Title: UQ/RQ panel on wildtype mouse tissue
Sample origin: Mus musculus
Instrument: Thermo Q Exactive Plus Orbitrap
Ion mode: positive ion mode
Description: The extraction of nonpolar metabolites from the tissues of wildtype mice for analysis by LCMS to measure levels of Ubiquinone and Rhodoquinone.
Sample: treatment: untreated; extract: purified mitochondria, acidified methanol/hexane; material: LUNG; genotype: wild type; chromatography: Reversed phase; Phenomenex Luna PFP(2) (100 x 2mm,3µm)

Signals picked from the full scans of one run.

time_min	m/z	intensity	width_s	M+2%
9.22	732.555	2.3e4	4	-
9.22	730.561	2.2e4	3	-
9.22	727.469	2.0e4	1	-
9.22	673.537	1.5e4	2	-
9.23	793.599	1.8e4	2	-
9.23	734.815	1.7e4	8	-
9.23	832.631	1.5e4	9	-
9.23	643.519	1.9e4	18	-
9.23	935.715	1.8e4	2	-
9.23	880.626	1.8e4	4	-
9.23	836.578	1.7e4	15	-
9.23	777.585	1.6e4	3	-
9.23	892.688	1.5e4	12	-
9.23	648.468	1.5e4	3	-
9.23	871.733	1.4e4	1	-
9.23	647.465	1.4e4	3	-
9.24	748.558	2.0e4	3	-
9.24	913.720	1.5e4	8	-
9.24	693.473	1.5e4	6	-
9.24	909.693	2.8e4	21	-
9.24	753.512	2.4e4	25	-
9.24	871.722	2.1e4	5	-
9.24	891.683	2.0e4	7	-
9.24	819.596	1.5e4	7	-
9.24	705.508	1.4e4	11	-
9.25	793.603	1.8e4	1	-
9.25	891.694	1.5e4	1	-
9.26	885.705	1.7e4	2	-
9.26	704.514	1.9e4	2	-
9.26	721.500	1.5e4	2	-
9.26	746.565	1.4e4	1	-
9.27	748.546	1.9e4	2	-
9.27	880.608	1.7e4	12	-
9.27	700.558	1.5e4	6	-
9.28	610.631	4.7e4	2	-
9.28	701.403	2.7e4	3	-
9.28	730.564	2.0e4	2	-
9.28	867.684	1.9e4	2	-
9.28	748.554	1.9e4	3	-
9.28	924.761	1.5e4	8	-
9.28	907.662	1.9e4	6	-
9.28	746.560	1.5e4	4	-
9.28	884.696	1.4e4	2	-
9.29	885.699	2.2e4	6	-
9.29	937.720	1.7e4	11	-
9.30	792.586	2.0e4	12	-
9.30	682.485	1.8e4	12	-
9.30	677.485	1.9e4	16	-
9.30	811.560	1.5e4	12	-
9.31	701.409	3.0e4	3	-
9.31	867.694	2.4e4	4	-
9.31	898.749	2.4e4	15	-
9.31	915.698	1.4e4	4	-
9.31	601.462	1.6e4	1	-
9.31	762.562	1.5e4	11	-
9.31	943.714	1.5e4	8	-
9.32	935.701	1.7e4	3	-
9.33	814.640	1.5e4	9	-
9.33	730.562	2.2e4	2	-
9.33	910.697	1.5e4	7	-
9.33	648.472	1.4e4	2	-
9.33	884.689	1.7e4	6	-
9.33	854.586	1.5e4	27	-
9.34	601.471	1.9e4	3	-
9.34	673.528	1.7e4	10	-
9.34	777.578	1.4e4	13	-
9.34	649.445	1.8e4	7	-
9.34	721.494	1.6e4	8	-
9.34	700.562	1.4e4	1	-
9.34	710.510	1.8e4	5	-
9.34	727.463	1.7e4	3	-
9.34	726.460	1.7e4	2	-
9.35	669.426	2.8e4	33	-
9.35	891.692	1.9e4	2	-
9.35	605.419	1.9e4	11	-
9.35	868.691	1.7e4	6	-
9.35	924.756	1.6e4	2	-
9.35	693.473	1.6e4	2	-
9.35	819.597	1.5e4	9	-
9.35	690.532	1.5e4	2	-
9.35	907.651	1.9e4	2	-
9.35	744.583	1.6e4	16	-
9.35	933.697	1.4e4	2	-
9.36	867.686	2.3e4	4	-
9.36	748.550	2.1e4	9	-
9.36	886.700	1.4e4	5	-
9.37	880.621	1.8e4	2	-
9.37	871.709	1.6e4	1	-
9.37	659.512	1.6e4	11	-
9.37	905.620	1.4e4	2	-
9.37	610.630	4.5e4	2	-
9.37	907.667	1.7e4	3	-
9.37	731.490	1.9e4	21	-
9.37	649.439	1.7e4	3	-
9.38	614.487	2.8e4	8	-
9.38	883.687	2.3e4	2	-
9.38	870.714	2.1e4	13	-
9.38	885.707	2.1e4	2	-
9.38	910.699	2.0e4	17	-
9.38	935.703	1.9e4	2	-
9.38	775.573	1.7e4	3	-
9.38	791.551	1.7e4	5	-
9.38	656.525	1.7e4	27	-
9.38	939.734	1.6e4	2	-
9.38	648.465	1.4e4	5	-
9.38	924.760	2.0e4	5	-
9.38	751.528	2.0e4	14	-
9.38	700.558	1.6e4	21	-
9.39	673.538	1.7e4	4	-
9.39	687.546	1.5e4	4	-
9.40	867.695	2.2e4	3	-
9.40	898.741	2.1e4	1	-
9.40	643.371	1.5e4	27	-
9.40	776.577	1.8e4	17	-
9.40	713.438	1.4e4	2	-
9.40	717.553	1.4e4	13	-
9.41	730.562	2.1e4	8	-
9.41	638.642	2.0e4	2	-
9.41	774.584	1.7e4	18	-
9.42	871.723	1.8e4	5	-
9.42	870.706	1.5e4	1	-
9.42	643.526	1.5e4	1	-
9.43	625.401	3.1e4	26	-
9.43	730.422	2.5e4	14	-
9.43	727.464	2.0e4	6	-
9.43	767.531	1.9e4	39	-
9.43	937.706	1.8e4	5	-
9.44	631.547	3.2e4	49	-
9.44	898.742	2.8e4	4	-
9.44	871.717	2.4e4	2	-
9.44	713.444	2.2e4	30	-
9.44	913.718	2.0e4	15	-
9.44	907.665	2.0e4	2	-
9.44	935.699	1.9e4	2	-
9.44	905.616	1.9e4	2	-
9.44	791.546	1.8e4	3	-
9.44	841.677	1.7e4	2	-
9.44	774.448	1.6e4	12	-
9.44	868.692	1.6e4	7	-
9.44	967.665	1.6e4	3	-
9.44	626.397	1.4e4	2	-
9.44	619.437	1.4e4	4	-
9.44	836.582	1.8e4	17	-
9.44	891.681	1.9e4	6	-
9.44	884.696	1.5e4	4	-
9.45	649.446	1.8e4	3	-
9.45	835.564	2.2e4	2	-
9.45	744.577	1.6e4	2	-
9.45	871.729	1.5e4	1	-
9.46	648.476	1.6e4	2	-
9.46	645.504	2.0e4	18	-
9.46	775.573	1.6e4	3	-
9.47	638.618	2.7e4	22	-
9.47	898.752	2.3e4	6	-
9.47	907.661	2.0e4	1	-
9.47	858.666	1.6e4	8	-
9.47	943.716	1.5e4	7	-
9.47	933.686	1.5e4	7	-
9.47	884.684	1.4e4	1	-
9.47	643.521	1.5e4	6	-
9.48	923.760	3.5e4	10	-
9.48	922.736	3.0e4	8	-
9.48	793.596	1.9e4	15	-
9.48	791.556	1.6e4	4	-
9.48	884.703	1.5e4	2	-
9.49	879.607	2.2e4	10	-
9.49	792.589	2.2e4	2	-
9.49	871.722	2.0e4	3	-
9.49	814.653	1.5e4	1	-
9.49	788.610	2.1e4	15	-
9.49	721.495	1.6e4	8	-
9.49	648.472	1.4e4	2	-
9.49	614.487	3.0e4	6	-
9.49	746.561	1.8e4	18	-
9.50	635.464	3.2e4	37	-
9.50	791.546	1.6e4	3	-
9.50	918.704	1.6e4	7	-
9.50	629.505	1.4e4	6	-
9.50	727.463	1.8e4	11	-
9.50	935.730	1.8e4	2	-
9.51	730.552	1.9e4	2	-
9.51	693.469	1.4e4	3	-
9.51	773.437	3.7e4	20	-
9.51	870.715	2.5e4	8	-
9.51	863.620	1.9e4	3	-
9.52	934.883	2.7e4	26	-
9.52	702.530	1.9e4	2	-
9.52	639.617	1.4e4	5	-
9.53	935.885	1.8e4	21	-
9.53	673.534	1.6e4	8	-
9.53	909.698	2.5e4	1	-
9.53	835.572	2.5e4	6	-
9.53	819.602	1.8e4	5	-
9.53	649.435	1.6e4	1	-
9.53	677.489	1.6e4	3	-
9.53	710.509	1.7e4	8	-
9.54	629.502	1.6e4	10	-
9.54	791.544	1.8e4	2	-
9.54	659.511	1.4e4	3	-
9.54	748.548	1.8e4	3	-
9.55	885.698	2.2e4	16	-
9.55	907.658	2.1e4	4	-
9.55	912.714	1.7e4	7	-
9.55	832.635	1.5e4	8	-
9.55	918.699	1.5e4	9	-
9.55	937.702	1.5e4	1	-
9.55	753.511	2.5e4	15	-
9.55	870.703	2.4e4	2	-
9.55	879.606	2.3e4	12	-
9.55	730.431	2.2e4	1	-
9.55	935.700	2.1e4	7	-
9.55	617.470	1.9e4	13	-
9.55	751.528	1.9e4	6	-
9.55	814.646	1.7e4	3	-
9.55	774.447	1.6e4	1	-
9.55	614.491	2.3e4	2	-
9.56	790.584	1.5e4	14	-
9.56	682.485	2.1e4	17	-
9.56	673.527	1.6e4	1	-
9.57	649.444	2.0e4	12	-
9.57	730.564	1.9e4	1	-
9.57	869.707	3.3e4	9	-
9.57	922.737	2.9e4	6	-
9.57	871.722	2.2e4	6	-
9.57	601.468	2.1e4	20	-
9.57	883.681	2.1e4	8	-
9.57	730.421	2.0e4	3	-
9.57	891.685	1.8e4	7	-
9.57	689.528	1.7e4	12	-
9.57	924.763	1.7e4	9	-
9.57	867.690	2.6e4	19	-
9.57	661.500	2.1e4	5	-
9.57	605.419	2.0e4	14	-
9.57	619.436	1.5e4	8	-
9.57	749.552	1.4e4	3	-
9.58	710.515	1.8e4	1	-
9.58	774.586	1.7e4	11	-
9.58	933.689	1.5e4	7	-
9.58	639.602	1.4e4	1	-
9.58	605.531	1.9e4	8	-
9.58	884.687	2.1e4	4	-
9.58	700.563	1.6e4	1	-
9.59	907.666	2.3e4	3	-
9.59	661.506	2.1e4	19	-
9.59	863.619	1.7e4	6	-
9.59	677.484	1.7e4	3	-
9.59	633.646	1.6e4	3	-
9.59	744.582	1.6e4	11	-
9.59	868.696	1.5e4	6	-
9.60	811.566	1.6e4	6	-
9.60	721.500	1.5e4	3	-
9.60	897.733	4.3e4	8	-
9.60	909.695	2.8e4	9	-
9.60	917.704	2.6e4	45	-
9.60	792.583	2.3e4	9	-
9.60	710.507	1.7e4	2	-
9.60	791.554	1.7e4	2	-
9.60	705.511	1.5e4	4	-
9.60	686.423	3.3e4	7	-
9.60	666.465	1.5e4	16	-
9.61	659.514	1.4e4	4	-
9.61	835.574	2.1e4	5	-
9.61	730.430	1.8e4	3	-
9.61	710.518	1.7e4	1	-
9.61	811.559	1.5e4	7	-
9.61	892.685	1.5e4	14	-
9.62	898.750	2.2e4	5	-
9.62	788.612	2.1e4	5	-
9.62	835.569	1.9e4	1	-
9.62	907.653	1.6e4	2	-
9.62	858.667	1.4e4	7	-
9.64	731.492	1.9e4	6	-
9.64	817.449	2.7e4	32	-
9.64	871.721	1.9e4	3	-
9.64	891.692	1.7e4	1	-
9.65	836.589	1.4e4	2	-
9.65	614.482	2.6e4	1	-
9.66	733.548	1.4e4	7	-
9.66	649.444	2.0e4	4	-
9.66	836.581	1.6e4	2	-
9.66	659.505	1.4e4	4	-
9.66	910.702	1.6e4	3	-
9.66	891.678	1.6e4	1	-
9.66	863.615	1.4e4	2	-
9.66	886.692	1.4e4	3	-
9.67	868.698	1.5e4	5	-
9.67	911.692	2.0e4	5	-
9.67	693.471	1.4e4	1	-
9.68	614.489	2.3e4	3	-
9.68	677.486	1.6e4	3	-
9.68	689.533	1.7e4	2	-
9.68	898.754	1.7e4	4	-
9.68	788.603	1.7e4	1	-
9.68	751.522	1.4e4	1	-
9.68	907.679	1.8e4	1	-
9.68	937.717	1.5e4	4	-
9.68	935.703	1.4e4	3	-
9.68	796.526	2.0e4	2	-
9.68	730.421	1.9e4	9	-
9.69	710.507	1.6e4	4	-
9.69	616.588	4.6e4	80	-
9.69	723.510	2.9e4	91	-
9.69	727.459	2.0e4	4	-
9.69	858.677	1.4e4	1	-
9.69	683.427	1.4e4	2	-
9.70	660.492	2.6e4	17	-
9.70	730.562	2.0e4	4	-
9.70	767.525	2.0e4	1	-
9.70	639.408	1.8e4	4	-
9.70	775.579	1.5e4	5	-
9.70	701.406	3.7e4	9	-
9.70	613.344	3.5e4	1	-
9.70	740.461	2.2e4	1	-
9.70	604.351	2.2e4	1	-
9.70	854.584	2.2e4	1	-
9.70	704.518	2.0e4	29	-
9.70	607.379	1.7e4	1	-
9.70	817.469	1.7e4	2	-
9.70	653.430	1.6e4	1	-
9.70	648.369	1.4e4	1	-
9.70	652.413	4.7e4	1	-
9.70	696.437	3.0e4	1	-
9.70	657.371	2.9e4	1	-
9.70	793.589	2.3e4	3	-
9.70	687.431	2.2e4	1	-
9.70	638.653	2.0e4	2	-
9.70	643.911	1.5e4	1	-
9.71	748.523	4.7e4	5	-
9.71	749.537	2.3e4	2	-
9.71	679.473	2.3e4	1	-
9.71	833.484	1.5e4	1	-
9.71	738.508	5.6e4	6	-
9.71	792.552	4.2e4	2	-
9.71	783.568	2.1e4	1	-
9.71	756.568	2.0e4	1	-
9.71	688.535	1.6e4	1	-
9.71	782.582	4.7e4	3	-
9.71	765.519	4.1e4	1	-
9.71	744.557	3.9e4	1	-
9.71	746.564	3.2e4	1	-
9.71	811.611	2.9e4	2	-
9.71	781.587	2.8e4	4	-
9.71	820.602	2.5e4	2	-
9.71	804.594	2.2e4	3	-
9.71	861.501	1.9e4	4	-
9.71	835.487	1.7e4	1	-
9.71	809.477	1.6e4	1	-
9.71	785.599	1.6e4	1	-
9.71	806.578	3.9e4	1	-
9.71	606.789	2.6e4	1	-
9.71	676.687	2.3e4	1	-
9.71	782.436	1.9e4	3	-
9.71	670.652	1.8e4	2	-
9.71	914.760	1.7e4	2	-
9.71	731.577	1.4e4	1	-
9.72	787.604	4.3e4	2	-
9.72	621.750	4.2e4	2	-
9.72	612.718	4.0e4	2	-
9.72	871.713	3.4e4	7	-
9.72	680.693	2.8e4	2	-
9.72	769.558	2.8e4	2	-
9.72	649.672	2.6e4	2	-
9.72	696.665	2.4e4	2	-
9.72	814.650	2.4e4	2	-
9.72	755.582	2.0e4	2	-
9.72	665.453	1.9e4	1	-
9.72	809.602	1.8e4	4	-
9.72	937.543	1.8e4	3	-
9.72	661.719	1.5e4	1	-
9.72	646.680	1.4e4	2	-
9.72	632.774	5.7e4	2	-
9.72	631.781	4.9e4	2	-
9.72	658.703	2.7e4	2	-
9.72	682.693	2.2e4	1	-
9.72	700.772	2.1e4	1	-
9.72	727.678	2.1e4	1	-
9.72	717.683	1.9e4	2	-
9.72	610.722	1.7e4	1	-
9.72	816.658	1.6e4	3	-
9.72	801.602	1.6e4	2	-
9.72	653.684	1.6e4	1	-
9.72	798.596	1.4e4	1	-
9.72	622.748	5.6e4	2	-
9.72	632.780	4.9e4	2	-
9.72	623.745	4.1e4	2	-
9.72	689.735	3.3e4	2	81
9.72	647.675	2.9e4	2	-
9.72	678.694	2.8e4	1	-
9.72	658.695	2.6e4	1	-
9.72	812.639	2.4e4	3	-
9.72	791.561	2.3e4	2	-
9.72	677.695	2.2e4	2	-
9.72	635.769	2.2e4	1	-
9.72	785.580	2.0e4	2	-
9.72	692.726	2.0e4	1	-
9.72	755.567	1.9e4	2	-
9.72	675.682	1.8e4	2	-
9.72	813.661	1.8e4	2	-
9.72	731.419	1.7e4	3	-
9.72	830.662	1.5e4	1	-
